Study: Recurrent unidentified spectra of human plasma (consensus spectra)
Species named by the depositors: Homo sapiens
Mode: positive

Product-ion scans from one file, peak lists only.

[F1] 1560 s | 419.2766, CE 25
strong (>30%): 419.277
weak (<5%): 339.220

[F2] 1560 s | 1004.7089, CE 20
strong (>30%): 171.138 227.201
medium (5-30%): 228.204
weak (<5%): 172.141 215.164 271.227

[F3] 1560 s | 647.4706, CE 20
strong (>30%): 647.470
medium (5-30%): 184.074
weak (<5%): 89.060 133.086 185.077 264.268 278.284

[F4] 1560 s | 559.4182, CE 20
strong (>30%): 559.418
weak (<5%): 558.459

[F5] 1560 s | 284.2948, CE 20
strong (>30%): 284.295
weak (<5%): 57.069 88.075 89.059 90.062 102.091 133.085

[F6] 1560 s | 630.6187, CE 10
strong (>30%): 630.617
weak (<5%): 184.072 264.268 341.306 342.307 612.607

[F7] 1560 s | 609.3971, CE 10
strong (>30%): 609.399
weak (<5%): 283.262 355.069

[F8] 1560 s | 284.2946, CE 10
strong (>30%): 284.295
weak (<5%): 239.149

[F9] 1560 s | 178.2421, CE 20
strong (>30%): 137.082
medium (5-30%): 95.060 127.980 136.087 137.964 155.975
weak (<5%): 109.969 110.071 114.971 161.082

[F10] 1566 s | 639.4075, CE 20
strong (>30%): 639.407
weak (<5%): 638.584 639.493

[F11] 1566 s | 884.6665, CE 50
strong (>30%): 227.198
medium (5-30%): 57.067 71.083 85.098 95.083
weak (<5%): 67.051 73.025 81.067 109.098 228.202

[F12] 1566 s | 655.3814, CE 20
strong (>30%): 655.381
weak (<5%): 71.084 89.058 133.084 177.111 184.072 283.262 311.293 403.231 529.373

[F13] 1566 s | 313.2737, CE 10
strong (>30%): 313.273
medium (5-30%): 312.362
weak (<5%): 312.296 312.327 313.366

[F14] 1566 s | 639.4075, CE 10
strong (>30%): 639.407

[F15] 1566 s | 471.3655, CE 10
strong (>30%): 471.366

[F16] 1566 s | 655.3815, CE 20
strong (>30%): 655.383
medium (5-30%): 184.074 339.289
weak (<5%): 86.097 89.060 133.086 213.149 311.295 321.279 340.293

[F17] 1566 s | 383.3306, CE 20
strong (>30%): 383.331
medium (5-30%): 343.194
weak (<5%): 81.070 121.065 163.148 184.073 247.242 336.895 360.029 361.026

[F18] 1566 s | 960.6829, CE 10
strong (>30%): 171.138 227.201 960.683
weak (<5%): 215.164 228.204 271.227 303.217 359.279

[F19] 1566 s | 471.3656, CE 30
strong (>30%): 471.366

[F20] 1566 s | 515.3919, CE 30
strong (>30%): 515.392

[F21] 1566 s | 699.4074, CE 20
strong (>30%): 184.074 699.407
medium (5-30%): 337.274 369.352
weak (<5%): 146.982 185.077 283.263 364.261 370.355 574.487

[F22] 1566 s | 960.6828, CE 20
strong (>30%): 171.138 227.201
medium (5-30%): 228.204
weak (<5%): 172.141 215.164 271.227

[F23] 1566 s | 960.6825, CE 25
strong (>30%): 171.138 227.201
medium (5-30%): 228.204
weak (<5%): 172.141

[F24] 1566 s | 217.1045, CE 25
strong (>30%): 217.105
weak (<5%): 126.091 135.117 151.941 153.937 171.947 172.955 176.953 198.112 200.128

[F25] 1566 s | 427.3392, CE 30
strong (>30%): 427.339
weak (<5%): 86.096 184.073

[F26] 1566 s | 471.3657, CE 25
strong (>30%): 471.366

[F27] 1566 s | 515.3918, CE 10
strong (>30%): 515.392

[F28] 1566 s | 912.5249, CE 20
strong (>30%): 285.998 506.360 526.329
medium (5-30%): 86.097 89.060 133.086 184.073 304.009 527.332 912.525

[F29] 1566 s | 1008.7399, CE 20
strong (>30%): 89.055 133.081 177.108
medium (5-30%): 71.081 85.097 87.039 117.087 221.134 311.291 313.306

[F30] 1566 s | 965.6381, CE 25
strong (>30%): 965.638
medium (5-30%): 171.138 172.141 184.073 227.201 228.204
weak (<5%): 59.049 86.096 89.059 104.107

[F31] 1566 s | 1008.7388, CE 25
strong (>30%): 89.055 133.081
medium (5-30%): 57.065 71.081 73.060 85.096 87.039 117.087 177.108 311.291

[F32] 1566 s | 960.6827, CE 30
strong (>30%): 171.138 227.201
medium (5-30%): 228.204
weak (<5%): 172.141

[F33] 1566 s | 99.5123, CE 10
strong (>30%): 57.935
medium (5-30%): 58.029 82.065
weak (<5%): 58.065

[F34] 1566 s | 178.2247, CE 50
strong (>30%): 55.934 68.049 68.942 132.959
medium (5-30%): 51.940 55.945 79.054 91.054 95.060 119.085

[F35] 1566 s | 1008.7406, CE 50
strong (>30%): 57.065 71.081 89.055
medium (5-30%): 55.049 69.065 73.024 73.060 85.097 87.039 311.291

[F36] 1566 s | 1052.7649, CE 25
strong (>30%): 89.055 133.081 311.291
medium (5-30%): 57.065 71.081 73.060 85.096 87.039 117.086 177.108

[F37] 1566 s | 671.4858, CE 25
strong (>30%): 184.073 671.485
medium (5-30%): 133.086
weak (<5%): 89.060 283.263

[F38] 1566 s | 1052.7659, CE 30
strong (>30%): 89.055 133.081 311.291
medium (5-30%): 57.065 71.081 73.060 85.096 87.039 117.086 184.069

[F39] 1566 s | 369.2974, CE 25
strong (>30%): 57.071 71.087 89.061 121.067 133.089 165.095 227.120 227.135 327.333
medium (5-30%): 178.231

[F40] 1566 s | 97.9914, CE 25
strong (>30%): 56.965
medium (5-30%): 55.054 55.945 56.050 56.942 57.045 70.065 72.937 80.049 90.948

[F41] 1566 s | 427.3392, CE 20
strong (>30%): 427.339
weak (<5%): 184.073

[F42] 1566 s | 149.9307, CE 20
strong (>30%): 108.904
medium (5-30%): 67.029 93.070 105.070 107.086 108.044 108.068 121.028 121.065 149.931

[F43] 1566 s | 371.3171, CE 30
strong (>30%): 184.073 236.237 311.295
medium (5-30%): 86.096 237.241 264.269 312.298
weak (<5%): 185.077 265.272

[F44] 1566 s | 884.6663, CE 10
strong (>30%): 884.667
medium (5-30%): 227.199
weak (<5%): 184.071

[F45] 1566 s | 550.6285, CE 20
strong (>30%): 550.628
weak (<5%): 184.073

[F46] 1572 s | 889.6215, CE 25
strong (>30%): 889.622
weak (<5%): 86.094 87.041 89.057 133.083 184.071 227.198 228.202 229.204 283.261

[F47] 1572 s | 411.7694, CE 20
strong (>30%): 345.210
medium (5-30%): 319.194 337.205 346.213 363.220 386.237 411.769

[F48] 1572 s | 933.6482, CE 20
strong (>30%): 933.648
medium (5-30%): 184.072 227.199 228.202 283.262
weak (<5%): 86.095 87.042 104.105 229.205 283.017

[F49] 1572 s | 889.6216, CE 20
strong (>30%): 889.622
weak (<5%): 86.093 104.104 133.082 184.070 227.198 228.201 229.204 283.261

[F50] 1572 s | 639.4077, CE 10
strong (>30%): 638.484 639.408
medium (5-30%): 639.488 639.493

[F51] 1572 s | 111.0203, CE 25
strong (>30%): 87.004 88.004 97.010
medium (5-30%): 77.999 111.020
weak (<5%): 96.009 100.011

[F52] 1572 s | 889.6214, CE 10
strong (>30%): 889.621

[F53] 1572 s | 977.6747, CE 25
strong (>30%): 184.073 977.674
medium (5-30%): 227.200 228.203 229.206 283.263
weak (<5%): 86.096 87.043 89.059 185.076

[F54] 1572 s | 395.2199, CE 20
strong (>30%): 313.167 331.177
medium (5-30%): 173.010 187.026 209.083 314.170 332.181 349.188 354.193 372.204

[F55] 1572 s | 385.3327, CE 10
strong (>30%): 184.073 385.333
medium (5-30%): 264.269 345.210
weak (<5%): 57.070 71.086 185.077 236.237 265.272 340.357

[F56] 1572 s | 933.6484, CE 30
strong (>30%): 933.648
medium (5-30%): 86.094 184.071 227.199 228.202 283.261
weak (<5%): 104.105 229.205 283.017 286.988

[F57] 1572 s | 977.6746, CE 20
strong (>30%): 977.674
medium (5-30%): 184.072 227.199 228.202
weak (<5%): 229.204 283.261

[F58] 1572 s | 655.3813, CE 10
strong (>30%): 655.381
weak (<5%): 529.373

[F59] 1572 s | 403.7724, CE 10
strong (>30%): 403.772
medium (5-30%): 343.194
weak (<5%): 89.060 121.065 133.086 165.091 209.117 321.210 329.232 339.221

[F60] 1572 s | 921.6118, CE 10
strong (>30%): 921.612

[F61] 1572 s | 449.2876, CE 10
strong (>30%): 449.288
weak (<5%): 89.059 133.086 134.089 165.091 166.094 177.112 209.117 210.120 431.352

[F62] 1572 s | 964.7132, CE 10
strong (>30%): 964.713
weak (<5%): 89.055 117.087 133.081 175.128 177.108 233.170 313.306 357.333 947.686

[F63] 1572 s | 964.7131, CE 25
strong (>30%): 89.055 133.082
medium (5-30%): 57.065 71.081 73.060 85.097 87.040 97.097 117.087 177.108

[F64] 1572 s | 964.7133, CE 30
strong (>30%): 89.055 133.082
medium (5-30%): 57.065 71.081 73.060 85.097 87.040 117.087 177.108 311.291

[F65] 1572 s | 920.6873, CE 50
strong (>30%): 57.066 71.081 89.055
medium (5-30%): 69.066 73.061 85.097 86.092 87.040 133.082 184.070

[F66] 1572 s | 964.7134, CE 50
strong (>30%): 57.065 71.081 89.055
medium (5-30%): 59.045 69.065 73.060 85.097 87.040 133.082 311.291

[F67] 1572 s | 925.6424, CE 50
strong (>30%): 925.643
medium (5-30%): 71.081 86.092 89.055 91.053 172.949 184.070 285.006
weak (<5%): 57.066 343.191

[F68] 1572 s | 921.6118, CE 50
strong (>30%): 86.097 184.073 721.435 777.496 921.612
medium (5-30%): 125.000 171.138 227.200 271.151 577.320

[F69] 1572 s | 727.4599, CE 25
strong (>30%): 727.460
weak (<5%): 86.095 146.980 184.072 337.273 543.494 667.486

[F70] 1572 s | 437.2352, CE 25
strong (>30%): 437.236
weak (<5%): 86.060 89.060 133.086 184.074 220.935 227.201 239.149 331.178 333.173

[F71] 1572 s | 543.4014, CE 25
strong (>30%): 543.402
medium (5-30%): 479.108
weak (<5%): 87.044 89.060 104.107 133.086 165.091 463.303 480.112 485.263

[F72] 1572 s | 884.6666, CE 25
strong (>30%): 227.200
medium (5-30%): 228.203

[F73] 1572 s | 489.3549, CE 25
strong (>30%): 489.355
weak (<5%): 89.060 90.977 209.115 211.131 237.146 265.178 301.214 418.995 419.996

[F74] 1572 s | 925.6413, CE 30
strong (>30%): 925.642
medium (5-30%): 89.055 184.070
weak (<5%): 71.081 73.024 86.092 87.040 133.082 146.978 355.067

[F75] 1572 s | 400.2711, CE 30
strong (>30%): 86.096 321.210 339.220
medium (5-30%): 89.059 184.073 313.204 322.214 340.224 359.167 362.237

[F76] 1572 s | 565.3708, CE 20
strong (>30%): 565.372
weak (<5%): 104.105 184.072 283.262

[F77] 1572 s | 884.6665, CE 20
strong (>30%): 227.199
medium (5-30%): 228.203
weak (<5%): 271.226

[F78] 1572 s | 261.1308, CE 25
strong (>30%): 261.140
weak (<5%): 260.085 260.102 261.230

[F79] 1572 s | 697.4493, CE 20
strong (>30%): 697.452
medium (5-30%): 184.071 283.261
weak (<5%): 59.046 133.083 146.979 311.293 572.539 573.485 637.441

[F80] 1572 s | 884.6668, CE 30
strong (>30%): 227.199
medium (5-30%): 228.203

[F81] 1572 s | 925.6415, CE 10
strong (>30%): 925.641
weak (<5%): 89.055 133.081 177.108 371.098 372.099 429.085 430.086 445.117 446.117

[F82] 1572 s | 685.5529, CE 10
strong (>30%): 685.552
medium (5-30%): 685.446
weak (<5%): 684.437 685.206

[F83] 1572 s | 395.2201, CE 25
strong (>30%): 173.011 313.167 331.178 349.188
medium (5-30%): 158.995 177.005 187.026 189.006 209.083 354.194

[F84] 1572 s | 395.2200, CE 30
strong (>30%): 158.995 170.995 173.011 174.990 177.005 185.011 187.026 189.005 313.167 331.178

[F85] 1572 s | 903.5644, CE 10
strong (>30%): 903.564
weak (<5%): 184.071

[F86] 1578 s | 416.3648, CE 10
strong (>30%): 416.365
weak (<5%): 415.359 416.780

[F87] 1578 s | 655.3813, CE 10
strong (>30%): 655.382
weak (<5%): 184.073 321.279 339.289 529.374

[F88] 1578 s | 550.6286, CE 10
strong (>30%): 550.629

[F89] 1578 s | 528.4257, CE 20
strong (>30%): 213.148 339.289
medium (5-30%): 214.152 321.279 340.293
weak (<5%): 89.060 133.086 197.154 263.237

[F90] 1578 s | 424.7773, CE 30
strong (>30%): 343.194
medium (5-30%): 86.095 89.059 133.085 239.148 344.198 384.221
weak (<5%): 361.205 416.306

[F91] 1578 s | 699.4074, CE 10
strong (>30%): 699.406
medium (5-30%): 184.073
weak (<5%): 295.227 337.274 364.261 369.352 370.355 573.399

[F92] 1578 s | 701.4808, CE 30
strong (>30%): 701.481
medium (5-30%): 184.072
weak (<5%): 86.095 89.059 133.085 146.981 227.200 333.203 518.389

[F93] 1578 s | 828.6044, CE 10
strong (>30%): 828.606
medium (5-30%): 171.137 184.072 227.200
weak (<5%): 228.203 303.216 359.279

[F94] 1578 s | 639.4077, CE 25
strong (>30%): 639.442
medium (5-30%): 639.490

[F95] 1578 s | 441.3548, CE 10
strong (>30%): 441.354
medium (5-30%): 315.180
weak (<5%): 133.086 316.184

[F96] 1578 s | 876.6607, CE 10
strong (>30%): 876.663
weak (<5%): 89.055 133.082 177.108 184.069 221.135 859.635

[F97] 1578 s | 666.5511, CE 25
strong (>30%): 73.062 542.490
medium (5-30%): 55.051 89.057 133.083 145.120 146.979 184.071 543.493
weak (<5%): 121.062

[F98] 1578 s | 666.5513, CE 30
strong (>30%): 73.062 542.490
medium (5-30%): 55.051 89.057 145.120 146.979 184.071 543.493
weak (<5%): 121.062 133.083

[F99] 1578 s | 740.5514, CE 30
strong (>30%): 171.135 227.198
medium (5-30%): 228.201
weak (<5%): 172.138 184.070

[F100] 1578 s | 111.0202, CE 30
strong (>30%): 87.004 88.004 97.010
medium (5-30%): 57.935 65.039 82.065 83.061 102.956 108.958 111.020

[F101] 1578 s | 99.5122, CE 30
strong (>30%): 57.935
medium (5-30%): 58.029
weak (<5%): 55.054 56.049

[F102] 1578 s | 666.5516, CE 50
strong (>30%): 55.051 73.062
medium (5-30%): 86.094 89.057 121.062 146.979 184.071
weak (<5%): 93.067

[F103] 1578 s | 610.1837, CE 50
strong (>30%): 91.057 114.073 285.010
medium (5-30%): 73.047 167.055 190.071 239.095 283.030 299.062 418.995

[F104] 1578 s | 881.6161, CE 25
strong (>30%): 184.070 881.617
medium (5-30%): 87.040 89.056 133.082 185.073 283.016
weak (<5%): 71.081 86.092 291.229

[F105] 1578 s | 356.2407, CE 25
strong (>30%): 73.047 91.058 220.935 250.901 268.912 285.010 286.010 287.007 347.236 356.245

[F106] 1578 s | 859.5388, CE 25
strong (>30%): 69.046 184.068 184.078
medium (5-30%): 87.045 89.061 104.109 133.089 371.150

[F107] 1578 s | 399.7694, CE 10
strong (>30%): 399.769
medium (5-30%): 321.210 339.220 362.236
weak (<5%): 273.159 313.204 322.213 340.224 359.167 383.279

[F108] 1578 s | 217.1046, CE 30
strong (>30%): 217.105
medium (5-30%): 172.956
weak (<5%): 93.057 114.971 153.000 174.128 178.226 188.053

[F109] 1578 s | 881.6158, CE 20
strong (>30%): 184.070 881.618
medium (5-30%): 87.040 89.056 133.082 177.109 185.073 291.229
weak (<5%): 131.066 283.016

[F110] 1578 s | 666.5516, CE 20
strong (>30%): 73.062 145.120
medium (5-30%): 133.083 542.490
weak (<5%): 55.051 89.057 184.071 543.493

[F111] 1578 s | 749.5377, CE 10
strong (>30%): 749.540
medium (5-30%): 184.074
weak (<5%): 89.060 133.086 146.982 177.112 185.077 359.258 390.277 625.516

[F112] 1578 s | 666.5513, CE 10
strong (>30%): 73.062 145.119 289.235 649.524
medium (5-30%): 217.177 361.293 433.350 505.408 650.528 666.550

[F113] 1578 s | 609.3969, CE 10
strong (>30%): 609.397
weak (<5%): 184.073 339.289 355.070 573.449 590.487

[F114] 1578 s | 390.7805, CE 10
strong (>30%): 390.780
medium (5-30%): 155.011 184.073
weak (<5%): 57.070 71.086 149.023 167.034 237.221 334.717 341.725

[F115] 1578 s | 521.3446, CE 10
strong (>30%): 521.345
weak (<5%): 184.072 503.409

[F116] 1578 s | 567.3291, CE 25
strong (>30%): 567.331
weak (<5%): 71.085 89.059 104.106 133.085 184.073 311.294 315.180

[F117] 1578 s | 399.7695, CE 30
strong (>30%): 321.210 339.220
medium (5-30%): 86.095 89.059 184.072 313.205 322.213 340.224 359.167 362.236

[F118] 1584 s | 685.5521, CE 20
strong (>30%): 685.553
medium (5-30%): 184.073 317.209
weak (<5%): 133.086 318.212 355.070 429.089 430.089 431.086 529.374
